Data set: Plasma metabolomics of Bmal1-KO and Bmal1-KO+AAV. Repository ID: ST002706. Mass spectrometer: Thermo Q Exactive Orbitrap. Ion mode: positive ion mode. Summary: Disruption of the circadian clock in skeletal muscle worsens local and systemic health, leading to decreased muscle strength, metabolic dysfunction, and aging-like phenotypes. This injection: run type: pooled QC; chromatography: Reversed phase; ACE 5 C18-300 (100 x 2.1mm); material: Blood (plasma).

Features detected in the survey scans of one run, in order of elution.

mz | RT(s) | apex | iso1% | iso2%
253.127 | 440 | 3.8e4 | - | -
176.013 | 441 | 8.6e4 | - | -
122.547 | 443 | 2.3e5 | - | -
229.141 | 443 | 4.0e4 | - | -
122.547 | 444 | 1.7e5 | - | -
181.083 | 444 | 8.7e4 | - | -
176.102 | 444 | 3.9e4 | - | -
217.097 | 444 | 3.4e4 | - | -
244.061 | 444 | 4.3e4 | - | -
199.029 | 445 | 7.2e4 | - | -
169.977 | 445 | 6.1e4 | - | -
222.079 | 445 | 3.9e4 | - | -
81.521 | 445 | 2.8e5 | - | -
122.547 | 445 | 3.5e5 | - | -
106.037 | 446 | 3.9e4 | - | -
279.052 | 446 | 2.2e5 | 12 | -
188.522 | 446 | 2.1e5 | 11 | -
177.014 | 446 | 1.6e5 | - | -
87.027 | 446 | 1.3e5 | - | -
335.019 | 446 | 6.7e4 | - | -
129.054 | 446 | 6.1e4 | - | -
342.121 | 446 | 4.0e4 | - | -
261.042 | 446 | 3.8e4 | - | -
297.063 | 446 | 3.3e4 | - | -
257.146 | 446 | 1.7e5 | 8 | -
199.127 | 446 | 9.5e4 | - | -
341.027 | 446 | 7.4e4 | - | -
349.974 | 446 | 6.6e4 | 39 | -
272.007 | 446 | 6.2e4 | - | -
219.049 | 446 | 4.0e4 | - | -
206.135 | 449 | 5.6e4 | 33 | -
328.232 | 450 | 2.3e5 | 14 | -
283.174 | 450 | 3.2e5 | 11 | -
305.156 | 450 | 2.2e5 | 13 | -
257.146 | 450 | 1.3e5 | - | -
155.070 | 450 | 6.9e4 | - | -
129.055 | 450 | 5.5e4 | - | -
205.085 | 450 | 4.1e4 | - | -
436.341 | 450 | 5.2e4 | - | -
168.008 | 451 | 9.2e4 | - | -
74.097 | 451 | 7.2e4 | - | -
185.000 | 451 | 4.5e4 | - | -
367.026 | 451 | 4.4e4 | - | -
160.020 | 451 | 3.3e4 | - | -
335.020 | 451 | 2.8e5 | 12 | 11
87.027 | 451 | 2.6e5 | - | -
180.533 | 451 | 1.5e5 | 23 | -
342.120 | 451 | 1.3e5 | - | -
198.120 | 451 | 1.1e5 | 30 | -
219.049 | 451 | 1.1e5 | - | -
261.042 | 451 | 9.9e4 | - | -
615.099 | 451 | 6.6e4 | - | -
305.984 | 451 | 6.6e4 | - | -
321.021 | 451 | 5.8e4 | - | -
280.083 | 451 | 5.8e4 | - | -
316.036 | 451 | 4.8e4 | - | -
464.065 | 451 | 4.6e4 | - | -
196.508 | 451 | 4.4e4 | - | -
631.066 | 451 | 4.1e4 | - | -
527.036 | 451 | 3.7e4 | - | -
297.063 | 451 | 3.4e4 | - | -
273.039 | 451 | 3.1e5 | 11 | -
169.025 | 451 | 1.4e5 | 28 | -
349.974 | 451 | 1.3e5 | - | -
341.027 | 451 | 1.0e5 | - | -
289.013 | 451 | 6.9e4 | - | -
106.036 | 451 | 6.7e4 | - | -
350.981 | 451 | 6.2e4 | - | -
296.115 | 451 | 5.8e4 | - | -
259.979 | 451 | 4.8e4 | - | -
268.084 | 452 | 1.4e5 | - | -
637.081 | 452 | 3.8e4 | - | -
218.066 | 452 | 1.6e5 | - | -
89.079 | 453 | 3.5e4 | - | -
102.536 | 453 | 1.4e5 | - | -
225.109 | 454 | 5.0e4 | - | -
208.133 | 454 | 3.9e4 | - | -
137.009 | 454 | 1.8e5 | - | -
221.006 | 454 | 7.8e4 | - | -
244.972 | 454 | 4.1e4 | - | -
115.123 | 455 | 5.2e4 | - | -
122.547 | 455 | 2.1e5 | - | -
276.069 | 455 | 1.5e5 | 10 | -
254.087 | 455 | 1.0e5 | - | -
113.096 | 457 | 3.1e5 | 8 | -
229.113 | 457 | 2.3e5 | 13 | -
245.087 | 457 | 1.6e5 | 12 | -
207.131 | 457 | 1.4e5 | - | -
342.211 | 457 | 5.8e4 | - | -
297.153 | 457 | 4.1e4 | - | -
314.180 | 458 | 7.8e4 | - | -
319.135 | 458 | 4.4e4 | - | -
122.547 | 458 | 3.7e5 | - | -
136.112 | 458 | 3.7e4 | - | -
129.052 | 460 | 1.1e5 | - | -
227.125 | 460 | 3.4e4 | - | -
171.034 | 462 | 4.8e4 | - | -
183.114 | 462 | 3.8e4 | - | -
101.528 | 462 | 3.8e4 | - | -
327.200 | 463 | 1.6e5 | 16 | -
372.258 | 463 | 9.3e4 | 23 | -
349.182 | 463 | 1.2e5 | 16 | -
94.546 | 463 | 1.0e5 | - | -
197.078 | 463 | 4.5e4 | - | -
112.018 | 464 | 1.7e5 | - | -
204.138 | 464 | 6.1e4 | - | -
179.068 | 464 | 3.4e4 | - | -
109.522 | 464 | 3.8e4 | - | -
187.125 | 465 | 3.8e4 | - | -
215.125 | 465 | 4.2e4 | - | -
174.112 | 466 | 3.3e4 | - | -
119.013 | 466 | 4.6e4 | - | -
197.116 | 466 | 3.4e4 | - | -
185.116 | 467 | 5.9e4 | - | -
223.095 | 467 | 4.7e4 | - | -
189.148 | 467 | 3.6e4 | - | -
257.146 | 467 | 1.7e5 | - | -
100.033 | 467 | 1.0e5 | - | -
158.154 | 467 | 6.2e4 | - | -
141.063 | 467 | 5.9e4 | - | -
109.023 | 467 | 5.0e4 | - | -
255.156 | 467 | 4.3e4 | - | -
108.518 | 467 | 6.5e4 | - | -
80.050 | 467 | 5.9e4 | - | -
91.543 | 467 | 5.4e4 | - | -
194.174 | 467 | 3.8e4 | - | -
111.541 | 467 | 5.8e4 | - | -
89.507 | 467 | 1.6e5 | - | -
111.519 | 467 | 1.1e5 | - | -
70.013 | 468 | 2.9e5 | - | -
87.044 | 468 | 2.4e5 | - | -
102.013 | 468 | 1.4e5 | - | -
133.085 | 468 | 1.0e5 | - | -
276.090 | 468 | 9.7e4 | - | -
253.084 | 468 | 8.0e4 | - | -
232.105 | 468 | 1.5e5 | - | -
222.111 | 468 | 6.1e4 | - | -
292.068 | 468 | 2.7e5 | - | -
414.215 | 468 | 2.1e5 | - | -
161.103 | 468 | 1.6e5 | - | -
453.170 | 468 | 6.6e4 | - | -
78.045 | 468 | 6.4e4 | - | -
144.043 | 468 | 5.0e4 | - | -
141.054 | 468 | 4.4e4 | - | -
211.124 | 468 | 3.3e5 | - | -
234.132 | 468 | 2.7e5 | - | -
145.084 | 468 | 2.7e5 | - | -
75.028 | 468 | 9.5e4 | - | -
148.097 | 468 | 6.2e4 | - | -
77.038 | 468 | 5.0e4 | - | -
229.091 | 468 | 2.9e5 | - | -
172.072 | 468 | 2.8e5 | - | -
240.104 | 468 | 2.5e5 | - | -
131.071 | 468 | 1.6e5 | - | -
120.078 | 468 | 1.6e5 | - | -
481.169 | 468 | 7.4e4 | - | -
89.038 | 468 | 5.8e4 | - | -
159.091 | 469 | 2.8e5 | - | -
222.094 | 469 | 2.0e5 | - | -
153.054 | 469 | 2.0e5 | - | -
224.128 | 469 | 1.8e5 | - | -
84.064 | 469 | 1.6e5 | - | -
660.276 | 469 | 7.9e4 | - | -
199.096 | 469 | 7.2e4 | - | -
146.059 | 469 | 3.2e5 | - | -
117.066 | 469 | 2.9e5 | - | -
130.065 | 469 | 2.2e5 | - | -
120.074 | 469 | 2.0e5 | - | -
352.191 | 469 | 1.7e5 | - | -
207.802 | 469 | 1.4e5 | - | -
459.186 | 469 | 5.6e4 | - | -
286.111 | 469 | 2.4e5 | - | -
243.052 | 469 | 2.4e5 | - | -
434.185 | 469 | 4.2e4 | - | -
81.521 | 469 | 3.9e5 | - | -
248.068 | 469 | 3.0e5 | - | -
144.080 | 469 | 1.7e5 | - | -
232.102 | 469 | 1.1e5 | - | -
195.993 | 469 | 1.0e5 | - | -
160.096 | 469 | 9.9e4 | - | -
198.595 | 469 | 1.6e5 | - | -
100.112 | 469 | 4.9e4 | - | -
83.536 | 470 | 1.9e5 | - | -
220.182 | 470 | 1.6e5 | - | -
177.057 | 470 | 1.5e5 | - | -
308.091 | 470 | 1.3e5 | - | -
141.063 | 470 | 8.8e4 | - | -
139.038 | 470 | 7.7e4 | - | -
97.515 | 470 | 6.8e4 | - | -
149.059 | 470 | 6.6e4 | - | -
374.098 | 470 | 6.6e4 | - | -
149.117 | 470 | 5.3e4 | - | -
77.999 | 470 | 4.3e4 | - | -
195.062 | 470 | 4.2e4 | - | -
519.137 | 470 | 4.1e4 | - | -
122.060 | 470 | 3.9e4 | - | -
358.205 | 470 | 8.2e4 | - | -
193.143 | 470 | 5.9e4 | - | -
111.541 | 470 | 5.7e4 | - | -
83.050 | 470 | 5.6e4 | - | -
